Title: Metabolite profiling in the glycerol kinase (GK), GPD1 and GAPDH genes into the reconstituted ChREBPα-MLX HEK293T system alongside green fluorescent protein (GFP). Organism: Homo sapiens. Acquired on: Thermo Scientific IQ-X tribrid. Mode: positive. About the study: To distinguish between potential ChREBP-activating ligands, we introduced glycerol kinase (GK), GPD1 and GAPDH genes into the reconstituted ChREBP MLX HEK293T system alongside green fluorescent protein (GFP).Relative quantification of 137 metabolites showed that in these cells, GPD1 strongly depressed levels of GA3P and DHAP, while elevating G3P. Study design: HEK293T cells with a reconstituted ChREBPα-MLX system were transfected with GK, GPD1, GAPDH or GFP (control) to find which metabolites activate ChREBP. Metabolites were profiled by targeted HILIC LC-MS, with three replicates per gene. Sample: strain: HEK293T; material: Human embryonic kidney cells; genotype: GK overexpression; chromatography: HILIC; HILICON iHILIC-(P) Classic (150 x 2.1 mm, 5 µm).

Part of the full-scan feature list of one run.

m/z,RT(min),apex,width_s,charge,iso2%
160.043,8.93,7.8e5,9,1,5
156.077,8.93,6.7e5,14,1,-
90.055,8.98,1.1e6,33,-,-
243.074,9.01,7.4e5,8,1,-
405.010,9.06,2.9e6,9,1,3
584.090,9.06,1.1e6,9,1,5
228.100,9.14,1.6e7,50,1,1
171.113,9.14,8.7e5,48,-,-
74.097,9.14,6.7e5,14,1,-
162.113,9.24,7.9e5,11,-,-
104.107,9.32,3.2e6,5,1,-
176.038,9.32,3.2e6,6,1,4
405.010,9.32,1.0e6,8,1,2
422.037,9.32,9.6e5,8,1,-
274.015,9.35,1.2e6,9,1,4
243.074,9.38,1.0e6,9,1,-
277.103,9.40,9.2e5,6,1,-
508.003,9.48,1.5e7,11,1,3
529.973,9.48,8.7e6,11,1,16
570.999,9.48,2.0e6,11,1,19
104.107,9.53,5.5e7,12,1,-
105.110,9.53,3.4e6,12,1,-
136.062,9.53,1.8e6,29,1,-
305.098,9.55,6.4e6,8,1,2
148.061,9.55,3.6e6,8,1,-
343.054,9.58,1.2e6,6,1,-
238.038,9.60,9.0e5,8,1,5
212.095,9.68,4.1e6,67,1,4
228.100,9.70,1.1e7,92,1,-
258.111,9.73,1.3e6,8,-,-
277.104,9.76,8.6e5,8,1,-
242.642,9.86,1.4e7,9,2,-
613.160,9.86,1.0e7,8,1,11
263.088,9.86,3.7e6,8,1,2
249.072,9.86,2.2e6,6,1,-
484.277,9.86,1.7e6,8,1,5
245.077,9.86,1.6e6,8,1,-
617.950,9.86,1.1e6,6,-,-
617.824,9.86,9.7e5,6,2,-
706.084,9.86,9.5e5,8,-,-
706.227,9.86,8.7e5,8,1,-
618.075,9.86,7.7e5,8,-,-
307.084,9.86,7.6e5,8,2,-
706.371,9.86,7.3e5,8,-,-
705.941,9.86,7.1e5,8,1,-
122.071,9.94,9.7e5,17,1,-
265.112,9.97,6.6e6,17,1,4
256.031,9.99,2.0e6,8,1,13
104.071,9.99,1.3e6,25,1,-
171.113,9.99,9.8e5,135,1,-
230.990,9.99,8.2e5,8,1,6
484.977,10.15,2.5e6,8,1,3
502.003,10.15,1.3e6,8,1,4
506.946,10.15,1.0e6,8,1,15
444.032,10.17,1.0e6,9,1,3
104.107,10.25,4.8e6,13,1,-
205.155,10.28,7.1e5,11,1,-
260.197,10.30,2.6e6,9,1,1
322.994,10.46,7.9e5,8,1,-
250.038,10.49,5.9e6,11,1,4
483.993,10.49,1.3e6,9,1,4
114.066,10.51,2.5e6,11,-,-
132.077,10.59,8.8e6,14,1,-
258.111,10.59,1.1e6,9,1,-
175.144,10.70,1.4e6,11,1,-
405.010,10.78,8.6e5,8,1,-
206.152,10.83,6.0e6,11,2,-
523.999,10.93,2.0e6,10,1,3
203.150,11.07,1.2e7,13,1,2
132.077,11.15,7.5e6,14,1,-
189.160,11.41,9.9e6,11,1,-
298.188,11.46,1.6e6,16,1,1
104.071,11.52,7.2e5,6,-,-
116.071,11.54,4.8e6,19,-,-
133.097,11.54,4.3e6,9,1,1
118.086,11.54,2.0e6,239,1,-
115.087,11.54,9.5e5,9,1,-
228.100,11.57,8.2e6,14,1,1
369.250,11.57,5.5e6,14,1,2
185.129,11.57,1.5e6,16,2,-
322.077,11.62,1.1e7,9,1,2
304.067,11.62,1.2e6,9,1,5
147.077,11.62,1.1e6,14,1,-
360.033,11.64,5.2e6,9,1,6
344.060,11.64,1.5e6,9,1,3
132.077,11.70,7.2e6,14,-,-
357.250,11.72,1.7e6,14,1,2
179.129,11.72,6.7e5,13,2,-
189.135,11.88,1.2e6,13,1,-
161.129,11.96,1.8e6,14,1,-
243.158,11.99,2.6e6,13,2,-
132.077,12.36,4.6e6,10,1,-
257.933,12.39,1.4e6,8,-,-
84.081,12.44,6.7e5,6,-,-
246.182,12.47,3.4e6,14,1,1
84.081,12.55,3.7e6,8,1,-
147.113,12.57,2.1e7,14,1,-
228.100,12.57,7.0e6,17,1,1
212.095,12.57,3.2e6,17,1,4
128.071,12.57,7.0e5,21,1,8
130.086,12.60,7.6e6,14,1,-
102.091,12.60,8.2e5,14,1,-
84.081,12.63,3.7e6,9,1,-
132.077,12.81,3.2e6,6,-,-
175.119,13.00,1.3e7,16,1,-
130.098,13.00,1.4e6,13,1,-
114.066,13.13,1.5e6,10,-,-
189.135,13.27,7.8e5,13,1,-
128.954,14.96,1.9e7,16,1,1
234.918,14.96,8.9e6,16,1,1
168.946,14.96,8.3e6,16,1,1
274.911,14.96,7.6e6,14,1,1
340.883,14.96,4.0e6,14,1,2
380.876,14.96,2.5e6,14,1,2
446.847,14.96,1.9e6,13,1,3
208.939,14.96,1.8e6,17,1,1
486.840,14.96,1.2e6,13,1,2
318.901,14.96,1.1e6,14,1,2
552.812,14.96,1.1e6,13,1,3
98.071,15.04,1.1e6,20,1,-
290.885,15.06,2.9e6,11,1,6
356.857,15.06,1.7e6,11,1,6
396.849,15.06,1.3e6,9,1,6
78.956,15.06,1.0e6,8,-,-
462.821,15.06,8.0e5,9,1,6
184.920,15.11,3.7e6,11,1,7
250.892,15.11,3.2e6,13,1,6
372.831,15.11,9.2e5,9,1,14
144.928,15.14,1.0e7,13,1,7
266.866,15.14,2.7e6,8,1,13
306.859,15.14,1.9e6,8,1,13
78.956,15.14,1.8e6,10,-,-
200.894,15.17,2.4e6,11,1,14
322.833,15.17,9.8e5,10,-,-
160.902,15.19,6.8e6,13,1,15
94.930,15.19,3.0e6,11,-,-
282.840,15.19,1.7e6,10,1,19
94.930,15.22,2.9e6,8,-,-
216.868,15.22,1.4e6,11,1,21
176.876,15.25,4.5e6,11,1,23
298.814,15.25,1.2e6,10,1,26
94.930,15.30,2.5e6,5,-,-
94.930,15.36,1.4e6,7,-,-
132.077,15.47,8.5e6,6,1,-
74.096,15.47,9.6e5,11,-,-
74.097,15.60,1.0e6,24,1,-
171.149,15.60,8.0e5,156,1,-
114.066,15.84,2.2e6,156,1,-
118.086,15.84,1.5e6,29,1,-
116.071,15.84,1.3e6,156,1,-
74.097,15.95,8.6e5,15,-,-
132.077,16.11,1.8e6,8,-,-
74.097,16.25,8.9e5,32,-,-
132.077,16.38,1.6e6,6,-,-
74.097,16.76,9.0e5,34,-,-
118.086,17.00,1.2e6,126,-,-
74.097,17.14,8.6e5,8,-,-
74.097,17.30,8.6e5,23,-,-
74.097,17.60,8.4e5,8,-,-
74.097,17.81,8.0e5,15,-,-
228.100,17.98,2.9e6,154,1,-
212.095,17.98,1.6e6,154,-,-
